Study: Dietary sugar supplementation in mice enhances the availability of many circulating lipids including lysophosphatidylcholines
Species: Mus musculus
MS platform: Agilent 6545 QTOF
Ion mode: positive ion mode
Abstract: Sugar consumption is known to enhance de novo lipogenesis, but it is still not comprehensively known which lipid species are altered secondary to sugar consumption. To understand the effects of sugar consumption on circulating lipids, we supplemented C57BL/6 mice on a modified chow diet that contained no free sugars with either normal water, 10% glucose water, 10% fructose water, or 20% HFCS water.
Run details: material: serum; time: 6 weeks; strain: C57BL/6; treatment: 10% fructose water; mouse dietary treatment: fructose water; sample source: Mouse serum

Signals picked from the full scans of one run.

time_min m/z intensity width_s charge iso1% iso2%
4.76 556.4 2.4e3 15 1 37 -
4.77 590.4 2.5e3 9 1 33 -
4.84 512.4 2.3e3 16 - - -
4.91 496.3 7.0e5 4 1 26 3
4.92 518.3 5.5e3 7 1 25 -
4.94 184.1 4.7e3 9 - - -
4.95 468.4 2.8e3 16 1 30 -
4.97 522.4 2.9e4 8 1 25 4
5.17 426.4 3.5e3 10 1 29 -
5.18 454.3 6.6e3 7 1 23 -
5.18 282.3 5.4e3 14 - - -
5.24 282.3 5.1e3 15 - - -
5.29 281.2 3.1e3 11 - - -
5.30 321.2 2.3e3 9 - - -
5.37 522.4 3.1e5 8 1 23 3
5.47 282.3 5.6e3 6 - - -
5.60 526.4 2.6e3 26 - - -
5.69 282.3 6.2e3 12 - - -
5.74 482.4 2.3e3 13 1 31 14
5.79 282.3 5.6e3 2 - - -
5.99 356.4 2.3e3 14 - - -
6.02 510.4 2.4e3 7 1 33 -
6.38 576.3 5.3e3 6 1 32 -
6.39 433.2 2.5e3 6 1 19 -
6.40 590.3 3.5e3 6 1 33 -
6.71 524.4 1.2e4 7 1 23 -
7.20 524.4 1.0e5 7 1 22 3
7.44 654.3 2.5e5 7 1 30 5
7.44 724.4 1.2e5 7 1 33 6
7.44 637.3 1.1e5 7 1 30 5
7.44 675.3 3.7e3 8 1 36 15
7.44 752.4 2.8e3 7 1 45 -
7.44 738.4 5.9e4 7 1 35 6
7.44 659.3 2.0e4 7 1 31 6
7.44 681.3 1.2e4 7 1 32 7
7.53 482.3 5.0e3 7 1 28 -
7.66 256.3 3.0e3 11 1 21 -
7.95 440.4 6.8e3 2 - - -
8.02 440.4 2.4e4 6 1 27 6
8.85 430.4 2.6e3 6 1 33 -
9.47 473.4 3.1e3 6 1 36 -
9.80 654.3 2.3e3 6 1 34 -
9.81 724.4 2.7e3 5 1 38 -
10.20 282.3 1.7e4 12 - - -
10.21 304.3 3.3e3 8 1 25 -
10.24 220.9 3.8e3 159 - - -
10.24 283.3 3.7e3 11 - - -
10.25 284.3 7.8e3 7 1 20 -
10.59 310.3 3.7e3 7 1 25 -
10.63 659.5 2.2e3 7 - - -
10.72 637.5 2.2e3 6 1 27 -
10.81 615.5 2.7e3 5 - - -
10.89 593.4 2.3e3 7 1 30 -
10.99 571.4 2.3e3 7 - - -
11.02 468.4 1.8e4 7 1 28 5
11.08 336.3 3.8e3 6 1 25 -
11.58 458.4 2.4e3 6 1 31 -
11.60 413.3 4.3e3 6 - - -
11.61 478.4 4.3e3 6 1 33 9
11.61 391.3 3.5e3 6 1 21 -
11.84 393.3 5.8e3 5 1 23 -
11.84 371.3 5.0e3 6 1 25 -
11.85 458.4 2.2e3 6 - - -
12.29 417.2 3.4e3 5 1 21 -
12.29 724.4 2.9e3 2 - - -
12.35 659.3 7.5e3 7 1 36 -
12.36 708.4 3.3e5 7 1 42 7
12.36 665.3 8.4e3 6 1 41 -
12.36 694.4 3.3e3 6 1 45 11
12.37 722.4 2.4e5 6 1 37 6
12.37 638.3 1.2e5 6 1 28 4
12.37 621.3 1.1e5 6 1 29 5
12.37 643.3 4.8e4 7 1 31 6
12.37 736.4 1.6e4 6 1 37 9
12.37 1263.6 5.0e3 5 1 74 24
12.39 711.4 3.4e3 5 1 14 -
12.53 540.4 7.2e3 7 1 31 7
12.69 304.3 4.1e3 6 - - -
12.70 282.3 1.1e4 10 - - -
12.70 312.3 6.5e3 6 1 23 -
12.77 360.3 3.6e4 7 1 20 3
12.77 382.4 2.6e3 9 1 28 -
12.78 697.7 6.5e3 8 1 48 13
12.78 619.6 3.6e3 9 1 43 15
12.81 338.3 5.4e5 4 1 23 -
12.83 675.7 2.6e5 5 1 43 8
12.83 321.3 7.1e3 7 1 21 4
13.21 338.3 1.3e4 7 1 22 -
13.29 642.4 4.1e3 5 1 42 12
13.30 712.5 4.5e3 5 1 45 13
13.56 441.3 2.5e3 24 - - -
13.59 506.4 2.3e3 24 - - -
14.19 801.6 2.1e4 5 1 49 11
14.19 822.5 1.0e4 7 1 47 19
14.19 828.6 2.8e3 5 1 59 22
14.19 219.2 2.4e3 5 1 16 -
14.20 806.5 2.6e3 6 1 13 17
14.58 804.6 4.3e3 7 1 51 18
14.81 340.4 9.8e3 6 1 23 -
14.83 638.4 2.8e3 5 - - -
14.84 366.4 9.3e3 5 1 29 -
14.90 568.5 4.5e3 6 1 36 11
14.95 429.4 4.8e3 7 1 32 7
14.95 830.6 3.0e3 13 - - -
14.95 522.5 2.2e3 6 1 32 -
14.97 780.6 3.2e3 8 1 52 19
14.97 670.5 2.5e3 6 1 47 -
14.98 740.5 3.3e3 6 1 50 14
15.27 780.6 1.7e4 7 1 41 10
15.27 756.6 8.7e3 14 1 43 -
15.27 802.5 2.3e3 7 1 52 -
15.28 806.6 9.0e3 8 1 46 -
15.28 632.5 7.3e3 5 1 36 22
15.29 618.5 1.8e4 5 1 34 9
15.29 553.4 1.5e4 6 1 30 8
15.29 531.4 1.3e4 5 1 29 8
15.30 575.4 2.4e3 6 1 34 -
15.35 569.4 1.7e4 5 1 30 8
15.35 634.5 6.1e3 4 1 37 12
15.36 585.4 3.8e3 6 1 43 18
15.37 564.4 1.0e4 6 1 32 -
15.50 782.6 6.2e3 8 1 46 12
15.68 756.6 4.0e3 11 1 49 15
15.74 725.6 6.7e3 4 1 39 8
15.75 703.6 2.9e4 6 1 37 8
15.78 806.6 1.3e6 2 1 55 -
15.79 845.5 2.7e3 12 1 42 -
15.80 806.6 1.5e6 5 1 48 13
15.80 828.6 1.1e5 10 1 44 8
15.80 1634.1 5.3e3 7 1 121 -
15.80 829.1 4.8e3 10 - - -
15.80 1231.8 4.1e3 6 - - -
15.80 1004.5 2.4e3 12 1 57 -
15.81 1612.1 1.8e4 4 1 108 -
15.81 1232.3 3.2e3 7 1 29 -
15.83 810.6 3.1e3 7 - - -
15.84 1231.3 2.8e3 7 - - -
15.87 844.5 5.3e3 12 - - -
15.87 896.5 4.6e3 12 1 53 18
15.88 913.5 2.9e3 8 - - -
15.93 832.6 6.6e4 2 - - -
15.95 738.6 2.2e3 6 1 41 -
15.97 832.6 1.2e5 2 1 46 9
15.98 854.6 1.9e4 7 1 44 12
16.08 832.6 1.1e5 3 - - -
16.09 909.5 2.1e4 6 1 44 12
16.10 732.6 2.6e4 5 1 37 10
16.12 974.7 4.2e3 5 1 48 17
16.13 904.6 9.8e4 5 1 43 9
16.13 627.5 7.7e4 5 1 39 7
16.13 887.6 5.4e4 5 1 41 10
16.16 782.6 2.1e6 4 1 47 12
16.16 764.5 1.4e4 6 1 42 13
16.18 1564.1 4.0e4 4 1 100 -
16.19 808.6 2.8e4 2 - - -
16.22 804.6 7.6e4 6 1 41 -
16.23 805.1 3.1e3 5 - - -
16.24 820.5 3.9e3 6 1 45 -
16.24 872.5 3.2e3 6 1 52 14
16.29 830.6 1.3e4 7 1 45 -
16.31 722.6 2.4e3 2 - - -
16.32 758.6 1.1e6 2 1 29 -
16.33 808.6 2.1e5 9 1 44 9
16.33 790.5 3.1e3 7 1 49 -
16.34 761.6 2.0e4 2 - - -
16.35 1566.1 3.8e3 5 1 96 -
16.36 700.6 5.8e3 4 1 43 10
16.37 758.6 1.7e6 2 1 43 11
16.37 1516.1 2.8e4 5 1 94 -
16.37 1159.3 2.4e3 8 1 109 -
16.38 1538.1 5.6e3 7 1 114 -
16.38 832.6 2.6e3 5 - - -
16.39 1159.8 3.6e3 7 1 41 -
16.41 781.1 4.2e3 9 - - -
16.42 848.5 5.1e3 13 1 40 14
16.42 796.5 4.8e3 12 1 46 19
16.45 865.5 2.5e3 13 1 45 -
16.46 805.6 2.3e3 3 - - -
16.47 784.6 7.1e4 2 - - -
16.50 785.6 5.8e4 3 - - -
16.54 790.6 3.6e3 15 1 50 -
16.56 740.5 2.5e4 4 1 38 9
16.56 820.6 1.0e4 7 1 47 30
16.56 889.6 3.4e3 2 1 60 -
16.57 758.6 5.4e5 6 - - -
16.57 806.6 1.6e5 8 1 40 -
16.57 780.6 1.1e5 7 1 39 -
16.57 804.6 9.3e3 9 1 50 -
16.57 761.6 6.4e3 8 - - -
16.57 724.5 3.3e3 6 1 50 13
16.58 784.6 6.5e5 5 1 50 10
16.58 834.6 8.0e3 8 1 47 18
16.58 832.6 3.9e3 4 1 50 -
16.58 828.6 2.4e3 9 1 52 -
16.59 782.6 7.7e4 8 1 35 -
16.59 651.6 2.0e4 7 1 36 9
16.60 597.5 1.2e4 5 1 38 8
16.60 810.6 9.5e3 4 - - -
16.61 911.6 1.2e4 5 1 44 14
16.61 629.6 9.3e3 5 1 45 10
16.61 906.6 7.9e3 6 1 46 -
16.61 677.6 6.9e3 7 1 43 12
16.61 816.6 3.9e3 7 1 49 -
16.61 369.4 2.4e4 9 1 25 4
16.61 889.6 5.5e3 3 1 47 17
16.61 684.6 3.1e3 7 1 48 13
16.61 748.6 2.8e3 4 1 45 -
16.62 368.4 3.6e3 5 - - -
16.63 811.6 2.9e3 4 - - -
16.65 808.6 1.8e5 8 1 41 9
16.65 818.6 2.3e3 6 - - -
16.66 766.5 5.6e4 5 1 38 9
16.66 830.6 2.6e4 6 1 43 19
16.66 792.6 2.2e4 5 1 43 11
16.66 796.6 8.8e3 6 1 46 13
16.66 788.5 3.8e3 6 1 50 -
16.66 814.6 4.5e3 5 1 49 -
16.67 429.4 9.3e3 5 1 34 6
16.67 716.5 8.5e3 4 1 40 9
16.69 746.6 2.7e3 8 1 50 -
16.80 818.6 3.7e3 9 1 45 16
16.83 766.6 5.0e3 4 1 46 -
16.85 748.5 1.6e4 5 1 42 12
16.85 796.6 5.8e3 7 1 47 -
16.85 770.5 5.6e3 6 1 50 30
16.98 774.5 4.4e3 7 1 44 14
17.03 283.3 3.5e3 2 - - -
17.05 794.6 2.2e3 2 - - -
17.05 750.5 4.4e3 6 1 56 16
17.06 758.6 1.5e4 8 1 39 -
17.06 256.3 5.7e3 7 - - -
17.06 1194.8 4.9e3 4 1 76 -
17.06 280.3 3.3e3 8 1 24 -
17.06 429.4 3.2e3 7 1 36 -
17.07 282.3 3.4e4 7 1 19 7
17.07 768.6 2.9e4 6 1 40 9
17.07 772.6 2.6e4 6 1 42 10
17.07 782.6 5.5e3 8 - - -
17.07 338.3 2.9e3 7 - - -
17.07 808.6 2.9e3 9 1 47 -
17.07 742.6 2.3e3 7 1 47 21
17.10 784.6 2.7e4 8 1 39 11
17.10 810.6 1.4e4 8 1 45 12
17.10 834.6 8.8e5 2 - - -
17.12 856.6 6.9e4 7 1 46 9
17.13 834.6 9.9e5 4 1 50 14
17.14 794.6 3.0e4 6 1 41 -
17.14 731.6 5.2e3 6 1 42 12
17.15 872.6 2.5e3 10 - - -
17.16 924.6 2.8e3 10 1 60 -
17.17 860.6 2.7e3 8 1 51 19
17.20 734.6 2.8e4 8 1 36 8
17.20 746.5 2.4e3 6 1 49 -
17.21 724.5 6.1e3 6 1 44 11
17.23 756.6 3.3e3 7 1 44 -
17.24 761.6 1.2e4 2 - - -
17.29 761.6 1.3e5 2 - - -
17.34 750.5 2.6e3 9 - - -
17.35 850.6 6.2e3 7 1 50 14
17.35 798.5 4.5e3 8 1 12 -
17.35 867.5 3.1e3 8 1 58 -
17.36 782.6 9.5e4 7 1 41 -
17.37 760.6 7.8e5 8 1 42 10
17.37 783.1 4.6e3 6 1 19 -
17.37 1520.2 3.6e3 6 1 101 -
17.37 1542.1 3.1e3 5 1 115 -
17.37 1162.9 2.4e3 5 1 50 -
17.40 761.6 3.2e5 3 - - -
17.41 807.6 2.8e3 7 - - -
17.42 808.1 2.7e3 6 1 27 -
17.43 1570.2 3.5e3 7 1 93 -
17.44 792.6 4.5e3 7 1 50 -
17.44 900.6 2.3e3 12 1 50 -
17.47 848.6 2.8e3 12 1 51 -
17.49 832.6 6.6e4 7 1 41 -
17.49 1620.2 5.7e3 5 1 92 -
17.49 833.1 2.6e3 7 1 22 -
17.49 810.6 1.0e6 8 1 47 12
17.51 788.6 6.0e3 7 - - -
17.52 1482.9 6.6e3 6 1 83 -
17.53 1504.9 4.2e3 6 1 70 -
17.54 836.6 1.5e4 8 1 42 11
17.55 445.4 3.5e3 6 1 37 -
17.57 1456.9 2.8e3 6 1 75 -
17.58 1478.9 2.3e3 5 1 76 -
17.59 788.6 2.2e4 2 - - -
17.62 750.6 2.6e3 3 1 51 23
17.63 787.6 2.6e5 3 - - -
17.68 786.6 7.0e5 5 1 47 -
17.68 789.6 9.6e3 7 1 14 -
17.68 809.1 4.3e3 8 1 24 -
17.68 824.6 3.8e3 11 1 51 -
17.68 1572.2 2.9e3 5 1 90 -
17.68 808.6 8.4e4 9 1 41 -
17.69 876.6 5.6e3 10 1 45 18
17.74 893.6 3.1e3 15 - - -
17.77 768.6 1.0e4 6 1 47 11
17.80 790.5 3.3e3 7 1 52 -
17.86 605.3 1.5e5 5 1 31 4
17.99 812.6 4.8e4 9 1 40 9
17.99 834.6 1.0e4 10 1 45 -
17.99 764.6 2.3e3 10 - - -
18.04 776.6 1.5e4 3 1 49 -
18.05 663.5 2.7e3 13 1 44 16
18.06 650.6 3.1e3 6 1 58 15
18.07 776.6 1.6e4 3 1 46 -
18.08 798.5 6.7e3 7 1 42 -
18.24 778.6 1.1e4 6 1 48 13
18.24 800.6 4.0e3 6 1 24 16
18.28 639.5 4.5e3 6 1 46 11
18.29 634.5 2.3e3 3 1 40 23
18.36 638.7 4.1e3 7 1 41 10
18.36 559.5 3.1e3 9 1 39 12
18.36 624.6 8.9e3 8 1 43 -
18.36 537.5 5.5e3 7 1 38 8
18.40 752.6 8.0e3 6 1 48 -
18.40 774.5 3.3e3 6 1 61 -
18.56 810.6 1.1e4 7 1 46 23
18.57 788.6 5.3e4 7 1 39 9
18.57 811.6 4.7e3 7 1 53 -
18.58 754.6 5.4e3 6 1 45 11
18.58 776.6 2.3e3 5 1 51 22
18.59 689.5 4.5e3 6 1 39 12
18.60 684.6 2.5e3 5 1 49 18
18.76 788.6 5.0e3 2 - - -
18.79 750.6 3.7e5 2 - - -
18.84 750.6 7.7e5 3 1 49 12
18.84 736.5 7.4e3 7 1 47 12
18.85 764.6 4.5e5 7 1 55 11
18.85 663.5 2.3e5 6 1 39 7
18.85 680.5 5.2e4 5 1 37 7
18.85 778.6 3.5e4 6 1 46 12
18.85 1342.9 9.3e3 4 1 96 -
18.85 685.4 4.3e4 8 1 39 8
18.85 1347.9 1.4e4 5 1 94 -
18.85 707.5 9.6e3 7 1 44 10
18.88 701.4 4.1e3 10 - - -
18.92 665.5 3.0e3 6 1 37 9
18.95 830.6 2.4e3 6 1 51 16
19.03 610.5 3.2e3 6 1 34 8
19.04 615.5 7.4e3 6 1 42 9
19.11 805.6 2.2e3 2 - - -
19.14 804.6 4.8e3 6 1 50 -
19.14 657.5 2.9e3 7 - - -
19.14 636.6 7.7e3 6 1 44 -
19.16 641.5 2.0e4 6 1 37 8
19.16 512.4 7.2e3 5 1 39 8
19.16 826.6 2.3e3 6 - - -
19.32 806.6 4.0e3 6 1 48 17
19.43 813.7 1.4e4 7 1 46 13
19.43 835.7 5.8e3 6 1 46 12
19.44 780.6 2.2e3 6 1 53 -
19.50 652.7 7.9e3 6 1 45 10
19.50 565.6 5.7e3 6 1 35 8
19.50 666.7 3.3e3 7 1 48 13
19.51 587.5 2.8e3 7 1 40 -
19.62 782.6 4.0e3 5 1 46 15
19.72 810.7 8.0e3 2 - - -
19.75 832.7 3.6e4 5 1 43 10
19.75 810.7 1.0e4 4 1 46 14
19.78 806.7 1.5e4 3 1 46 12
19.79 784.7 4.9e3 5 1 47 15
19.83 617.5 8.4e3 5 1 40 8
19.83 612.6 3.6e3 4 1 40 11
19.92 643.5 1.3e4 5 1 38 7
19.93 638.6 7.3e3 5 1 42 10
20.00 531.5 6.5e3 5 1 35 8
20.00 219.2 4.0e3 5 1 20 -
20.01 548.5 5.0e5 6 1 37 5
20.01 475.4 8.1e4 5 1 26 4
20.01 419.4 2.8e4 5 1 25 5
20.01 553.5 2.0e4 5 1 32 6
20.01 163.1 7.7e3 6 1 13 -
20.01 569.4 1.6e4 6 1 32 12
20.21 820.7 7.0e3 2 - - -
20.24 820.7 8.1e3 2 1 50 14
20.24 798.7 2.6e3 6 1 53 16
20.39 529.5 8.2e3 6 1 35 8
20.64 812.7 3.3e3 5 1 62 17
20.65 834.7 1.1e4 5 1 49 15
20.76 758.2 3.5e3 5 - - -
20.79 759.2 2.3e3 5 - - -
20.81 736.7 2.4e3 5 - - -
20.82 670.6 1.2e4 5 1 46 11
20.82 630.6 2.8e3 5 1 45 12
20.83 648.6 7.4e3 5 1 47 14
20.84 735.7 4.4e3 5 - - -
20.86 644.6 2.8e3 6 1 40 -
21.12 806.6 5.3e3 15 1 57 -
21.13 792.6 9.8e3 10 1 49 17
21.22 727.6 4.3e3 7 1 46 16
21.27 658.6 3.1e3 5 1 46 -
21.31 972.0 5.4e3 5 1 65 23
21.31 906.8 5.0e3 5 1 58 18
21.31 884.9 2.8e3 6 1 61 18
21.31 986.0 2.6e3 6 1 65 25
21.32 766.7 4.3e3 5 1 48 -
21.32 703.6 2.8e3 8 1 48 -
21.32 701.5 2.5e3 6 1 54 -
21.37 647.5 3.9e4 5 1 38 8
